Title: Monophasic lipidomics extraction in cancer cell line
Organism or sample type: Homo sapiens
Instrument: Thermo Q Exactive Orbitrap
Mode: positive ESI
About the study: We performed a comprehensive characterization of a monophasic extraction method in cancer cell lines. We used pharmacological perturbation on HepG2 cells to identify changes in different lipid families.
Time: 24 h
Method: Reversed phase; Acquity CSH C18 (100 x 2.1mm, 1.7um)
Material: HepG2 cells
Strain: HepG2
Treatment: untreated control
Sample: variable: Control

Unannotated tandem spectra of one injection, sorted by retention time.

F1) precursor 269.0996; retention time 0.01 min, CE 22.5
269.0993	100
116.1434	3
251.2011	1
118.1243	1
102.0213	1

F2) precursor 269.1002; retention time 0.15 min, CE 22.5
269.0991	100
116.1432	3
251.1989	1
56.9686	1
134.8673	1

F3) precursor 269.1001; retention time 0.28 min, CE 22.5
269.0992	100
116.1431	4
251.2004	1
241.0699	1
254.7452	1

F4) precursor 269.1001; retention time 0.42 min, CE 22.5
269.0993	100
116.1431	5
251.2010	2
175.1099	1
126.1455	1
263.9047	1
65.0916	1

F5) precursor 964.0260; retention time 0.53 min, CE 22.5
441.2711	100
916.5749	90
679.4198	87
811.4926	85
459.2841	79
722.4608	77
573.3490	75
767.4717	74
960.6000	67
458.2967	64
898.5739	64
872.5533	63
670.6840	59
810.5096	56
856.5266	56
591.3589	56
476.3063	54
652.4117	54
855.5268	54
485.3026	53
503.3039	51
943.5743	51

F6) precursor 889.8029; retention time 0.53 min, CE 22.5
828.5231	100
529.3260	54
722.4523	46
441.2690	41
854.5252	39
679.4205	37
872.5455	36
811.5082	34
767.4563	32
485.2982	32
752.8561	31
634.3997	30
855.5212	29
459.2791	27
534.0643	27
737.4598	26
866.1775	26
415.2605	26
547.3387	24

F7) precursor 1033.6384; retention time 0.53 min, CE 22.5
441.2734	100
1030.6451	88
1031.6373	49
485.2989	47
872.5516	40
723.4483	40
529.3283	39
678.4224	38
767.4780	38
987.6013	37
916.5707	37
502.3257	35
855.5297	34
961.6110	33
414.2704	32
1004.6240	31
766.4827	31
520.3341	30
810.5000	30
590.3807	30
419.8772	30
943.5844	29

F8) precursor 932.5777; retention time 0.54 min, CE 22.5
723.4451	100
811.4962	95
459.2831	94
503.3133	61
678.4268	59
828.5197	56
441.2722	55
854.5342	53
899.5596	51
573.3514	50
502.3223	50
766.4807	49
767.4684	48
617.3792	38
485.2977	38
529.3224	38

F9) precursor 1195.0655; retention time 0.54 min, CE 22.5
441.2683	100
502.3228	88
784.4908	81
1075.6504	78
1030.6377	77
1119.6827	76
1118.6975	75
829.7934	73
855.5344	72
661.4020	67
529.3234	66
546.3482	58
741.7342	57
497.1165	52
547.3591	51
590.3798	50
489.5029	49

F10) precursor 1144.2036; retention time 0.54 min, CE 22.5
1074.6575	100
414.2705	96
485.2979	86
441.2709	51
1136.7050	49
766.4827	49
502.3237	47
458.2948	47
1075.6638	43
1118.6882	43
899.5485	42
898.5613	40
767.4675	40
986.6124	39
943.5788	39
634.4072	36
529.3254	35
1092.6823	35
837.5042	35
1031.6378	34
942.5782	33

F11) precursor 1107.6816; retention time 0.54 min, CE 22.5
441.2703	100
1075.6664	82
529.3246	77
1107.6892	77
942.5829	73
899.5543	69
1092.6730	66
1004.6273	65
485.2993	63
1049.6472	62
661.4039	59
916.5701	55
767.4800	54
898.5608	38
458.2964	37
722.4547	34
547.3365	34
828.5217	34
1030.6390	33
854.5282	33
1074.6580	32
414.2704	32
546.3467	32
943.5767	32

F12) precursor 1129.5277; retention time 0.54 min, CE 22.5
441.2708	100
485.2985	74
1092.6775	69
1074.6626	68
942.5789	65
1031.6348	65
1119.6921	62
414.2706	61
529.3245	61
784.4894	57
898.5698	51
1030.6278	49
1118.6920	37
960.6027	36
872.5385	35
458.2966	34
986.6047	33
573.3479	33
943.5692	32
899.5437	31
678.4266	31
